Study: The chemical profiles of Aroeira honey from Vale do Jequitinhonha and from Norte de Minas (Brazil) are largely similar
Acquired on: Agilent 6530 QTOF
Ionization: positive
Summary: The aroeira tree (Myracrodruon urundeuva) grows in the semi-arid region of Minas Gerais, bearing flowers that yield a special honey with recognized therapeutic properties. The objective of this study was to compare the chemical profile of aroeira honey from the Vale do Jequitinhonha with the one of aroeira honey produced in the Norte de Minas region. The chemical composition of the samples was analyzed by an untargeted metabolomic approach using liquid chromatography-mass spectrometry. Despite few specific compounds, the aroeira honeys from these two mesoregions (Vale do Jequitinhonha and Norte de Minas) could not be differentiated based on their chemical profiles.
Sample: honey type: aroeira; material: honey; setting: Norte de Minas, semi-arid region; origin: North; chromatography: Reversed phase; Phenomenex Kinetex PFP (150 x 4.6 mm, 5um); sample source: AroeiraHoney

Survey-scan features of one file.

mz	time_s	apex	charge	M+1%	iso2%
405.246	717	2.5e3	-	-	-
309.131	717	2.1e3	-	-	-
291.193	717	2.1e3	-	-	-
109.075	717	2.0e3	-	-	-
273.171	717	1.8e3	-	-	-
162.109	717	1.1e3	-	-	-
191.104	717	9.3e2	-	-	-
220.113	717	2.4e3	-	-	-
161.060	717	2.2e3	-	-	-
151.111	717	1.2e3	-	-	-
234.147	717	1.0e3	-	-	-
221.117	717	8.9e2	-	-	-
104.107	717	8.7e2	-	-	-
457.187	717	8.6e2	-	-	-
305.129	718	3.4e3	1	31	-
376.199	718	2.0e3	-	-	-
251.162	718	1.3e3	-	-	-
164.930	718	1.2e3	-	-	-
207.101	718	1.2e3	-	-	-
116.931	718	1.1e3	-	-	-
427.101	718	9.6e2	-	-	-
443.799	718	9.3e2	-	-	-
150.091	718	8.9e2	-	-	-
277.177	718	8.5e2	-	-	-
335.139	718	3.0e3	-	-	-
159.082	718	1.7e3	-	-	-
121.100	718	1.4e3	-	-	-
367.108	718	1.4e3	-	-	-
105.070	718	1.4e3	-	-	-
133.051	718	1.3e3	-	-	-
239.087	718	1.0e3	-	-	-
278.138	719	1.4e3	-	-	-
111.091	719	1.3e3	-	-	-
207.031	719	1.3e3	-	-	-
237.109	719	1.2e3	-	-	-
176.985	719	1.1e3	-	-	-
198.127	719	1.1e3	-	-	-
144.103	719	9.9e2	-	-	-
149.115	719	8.8e2	-	-	-
313.126	719	3.1e3	-	-	-
